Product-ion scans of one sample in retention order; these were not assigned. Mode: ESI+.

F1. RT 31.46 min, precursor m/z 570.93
316.87|100 552.84|4 393.23|4 502.85|3 534.92|2 513.41|2 448.27|2 525.17|2 553.43|2 552.28|2

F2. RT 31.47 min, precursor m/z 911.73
655.62|100 613.35|99 615.38|83 614.44|28 319.48|23 616.57|23 656.53|15 627.41|15 876.23|11 827.48|11 776.67|10 629.27|10 814.20|10 826.73|9 629.77|9 753.24|9 293.29|8 641.46|8 852.43|8 509.94|7 894.51|7 648.17|7

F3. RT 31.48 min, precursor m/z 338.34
323.19|100 305.30|58 304.20|18 322.27|17 256.26|7 284.26|6 241.29|6 303.28|4 178.14|4 255.34|4 149.96|4 210.07|4 123.06|4 184.89|4 228.04|4 213.93|3 270.36|3 298.28|3 170.97|3 199.04|3 220.14|3 234.33|3

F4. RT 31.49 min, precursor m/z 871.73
871.69|100 615.34|11 614.56|8 319.14|4 680.88|3 818.20|3 853.76|3 320.36|3 825.57|3 813.49|2 529.42|2 785.17|2 802.94|2 613.55|2 548.97|2 824.80|2 762.43|2 321.56|2 835.08|2 833.59|1 826.09|1 816.56|1

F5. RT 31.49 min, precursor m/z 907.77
625.43|100 848.23|37 626.56|31 907.97|20 651.52|11 603.63|10 640.95|10 840.74|9 890.84|9 655.15|6 753.99|6 864.77|5 849.56|5 552.90|4 623.40|4 800.22|4 788.18|4 614.58|4 850.22|4 653.45|3 848.99|3 788.79|3

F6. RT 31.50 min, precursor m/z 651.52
651.40|100 514.62|38 339.28|33 637.26|32 583.71|24 605.67|21 592.41|17 351.18|16 395.33|16 591.56|16 535.16|14 615.83|14 313.12|13 633.47|13 591.04|13 514.06|13 624.84|11 632.87|11 427.51|11 593.48|10 508.91|10 606.26|10

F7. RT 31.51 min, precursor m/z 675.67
338.35|100 657.32|67 296.31|48 539.62|38 419.32|32 590.83|28 240.38|27 394.25|23 615.25|22 458.25|21 344.32|20 498.17|17 478.25|17 319.05|16 570.55|15 536.66|15 607.23|15 616.41|14 303.48|14 563.17|14 539.04|13 445.52|13

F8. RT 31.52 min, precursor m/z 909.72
909.67|100 626.45|16 613.57|15 625.49|11 653.40|6 849.19|5 863.61|5 603.56|3 604.67|2 891.54|2 849.71|2 575.48|2 335.28|1 747.14|1 789.55|1 865.41|1 846.09|1 637.84|1 319.35|1 657.53|1 669.45|1 478.11|1

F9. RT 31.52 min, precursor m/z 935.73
935.69|100 875.51|11 815.36|5 755.31|2 659.10|2 843.34|1 638.88|1 898.74|1 817.16|1 797.02|1 866.87|1 359.41|1 917.67|1 775.54|1 767.20|1 656.36|1

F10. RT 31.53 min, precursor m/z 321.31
303.27|100 321.28|18 108.99|12 149.10|9 162.98|8 96.88|8 135.16|7 110.89|5 123.17|5 209.21|4 95.17|4 205.14|3 151.09|3 303.96|3 233.30|3 253.13|2 271.01|2 275.11|2 177.18|2 93.03|2 220.96|2 191.16|2

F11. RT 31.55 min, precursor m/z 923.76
923.62|100 640.39|8 639.54|3 626.55|3 863.58|2 319.23|2 641.53|2 863.03|2 786.76|1 638.98|1 640.91|1 650.35|1 533.24|1 627.38|1 397.48|1 842.20|1 879.67|1

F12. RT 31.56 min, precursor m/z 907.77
907.63|100 847.46|15 625.62|7 838.82|3 771.66|3 863.72|2 889.40|2 607.36|2 603.38|2 789.65|2 309.24|2 727.32|2 507.43|1 651.09|1 555.21|1 764.23|1 601.45|1 605.53|1 633.59|1 787.50|1 524.45|1

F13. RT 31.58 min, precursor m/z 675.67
338.52|100 618.42|33 659.42|29 541.42|28 339.50|28 557.66|25 630.05|22 617.37|21 251.24|19 421.14|19 542.42|19 262.37|18 649.48|16 243.89|16 505.63|15 608.80|14 558.73|13 627.61|13 601.54|13 535.45|12 508.53|11 404.65|11

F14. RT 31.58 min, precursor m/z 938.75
938.61|100 641.54|26 655.42|17 653.37|11 639.43|10 917.85|6 640.79|4 734.81|3 642.78|3 802.40|3 902.06|3 654.50|2 669.60|2 785.25|1 639.94|1 822.47|1 870.35|1 853.66|1 627.52|1 555.54|1 656.22|1 394.72|1

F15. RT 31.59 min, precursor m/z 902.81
603.42|100 843.68|96 604.23|29 875.71|27 880.97|19 835.37|18 601.73|17 382.38|16 687.06|15 561.36|14 705.24|13 671.75|12 648.91|10 639.95|10 869.61|10 884.66|10 725.06|9 421.33|8 749.36|8 590.33|7 782.53|6 834.37|6

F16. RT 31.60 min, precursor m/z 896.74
896.64|100 639.43|33 319.20|14 613.51|13 836.64|2 394.48|2 760.44|2 878.77|2 577.62|2 860.32|2 625.51|1 835.75|1 879.75|1 862.35|1 788.56|1 608.99|1 851.36|1

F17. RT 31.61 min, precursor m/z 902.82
603.42|100 604.69|13 646.50|9 775.70|8 616.64|8 767.12|8 705.14|6 833.53|6 381.35|5 510.07|5 750.73|4 885.40|4 682.62|4 382.04|3 784.20|3 834.27|2

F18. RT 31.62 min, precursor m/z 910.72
910.64|100 613.50|62 653.51|23 614.52|12 654.58|8 627.62|8 850.43|8 625.88|4 706.44|3 611.62|3 335.24|2 336.15|2 538.14|2 563.44|2 551.35|1 332.99|1 784.57|1

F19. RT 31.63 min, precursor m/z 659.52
321.37|100 319.37|84 590.65|70 375.29|68 659.49|65 377.11|43 364.44|40 507.34|38 502.12|33 351.20|32 454.91|31 380.30|30 578.37|30 642.38|28 641.32|24 601.10|24 413.93|21 540.09|21 640.67|19 311.07|18 599.43|18 563.29|17

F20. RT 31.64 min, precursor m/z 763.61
704.56|100 394.32|79 705.48|69 537.34|44 629.77|37 611.75|32 602.56|31 393.25|25 746.97|23 282.97|23 730.91|22 734.80|20 550.33|20 605.26|19 702.39|19 719.51|19 601.25|18 538.72|16 464.92|13 646.76|13 694.28|13 603.31|13

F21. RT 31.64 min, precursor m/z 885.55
657.30|100 631.32|91 658.41|9 632.26|9 723.48|8 469.05|6 629.54|6 603.64|4 495.31|3 724.54|2 347.10|2 750.08|2 867.60|2

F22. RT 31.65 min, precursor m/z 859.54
859.61|100 631.25|65 697.53|6 469.31|4 365.18|4 602.12|3 800.34|3 777.33|3 731.39|3 549.36|3 671.56|2 488.68|2 475.56|2 741.25|2 585.70|2 612.75|2 816.32|2 765.34|2 798.54|2 790.76|2 506.98|2 787.56|1

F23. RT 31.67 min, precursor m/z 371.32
259.01|100 146.93|80 129.04|56 240.84|39 355.00|19 254.90|16 354.14|15 353.27|13 290.16|12 302.87|12 371.32|11 329.11|10 308.06|7 288.16|7 288.92|6 356.16|5 234.83|4 111.12|4 202.93|3 295.26|3 243.16|3 120.05|3

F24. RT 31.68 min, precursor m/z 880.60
880.48|100 820.33|16 760.38|12 624.65|8 700.49|8 710.40|5 696.22|5 722.53|5 818.85|4 769.08|4 706.07|4 647.57|4 703.73|4 836.70|3 862.57|3 679.59|3 623.53|2 812.74|2 397.38|2 676.58|2 835.53|2 608.33|2

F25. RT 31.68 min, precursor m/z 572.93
318.87|100 316.88|54 317.80|19 436.80|10 554.15|6 504.63|4 555.21|4 411.79|4 514.27|3 544.53|3 490.45|3 513.41|3 361.62|2 572.85|2 545.21|2 446.91|2

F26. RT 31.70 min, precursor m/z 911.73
911.59|100 912.11|15 613.44|13 614.44|13 615.50|9 654.51|6 653.41|6 655.47|6 657.20|4 875.38|2 706.90|2 627.55|2 893.09|2 893.71|2 742.37|1 793.81|1 842.85|1 749.57|1 851.40|1 850.68|1 730.49|1 733.65|1

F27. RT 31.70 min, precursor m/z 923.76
641.40|100 639.49|46 627.47|39 640.40|25 788.67|13 663.86|12 674.47|11 864.49|10 319.38|10 584.76|8 667.15|7 756.95|5 320.26|5 625.85|5 877.81|5 440.39|5 447.00|4 762.95|4 543.33|4 628.40|4 804.32|4 321.17|3

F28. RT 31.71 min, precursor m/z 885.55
658.27|100 632.29|92 631.28|52 657.37|52 724.41|12 633.45|7 659.33|6 469.31|6 750.76|5 496.34|4 819.28|3 470.18|3 495.36|3 612.20|3 758.79|3 604.72|2 723.29|2 818.35|2 708.51|2 877.94|2

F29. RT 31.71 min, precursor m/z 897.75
642.54|100 616.60|29 615.52|27 641.70|22 643.53|21 709.93|17 614.44|14 319.18|14 321.29|13 881.17|13 640.36|11 350.81|11 627.60|9 853.64|9 783.83|9 762.95|9 529.33|7 617.81|7 641.18|6 603.57|5 695.57|5 613.08|5

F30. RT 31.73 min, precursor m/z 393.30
393.21|100 281.16|87 375.33|3 307.61|3 256.82|3 290.26|3 293.06|2 274.94|2 326.51|2 268.10|2 373.26|2

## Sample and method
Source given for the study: sea water
Mass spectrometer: TSQ Vantage (Thermo Scientific)
Material: surface seawater
Setting: coastal bay, surface water
Method: reverse phase LC, TSQ Vantage SRM, ESI
Dataset: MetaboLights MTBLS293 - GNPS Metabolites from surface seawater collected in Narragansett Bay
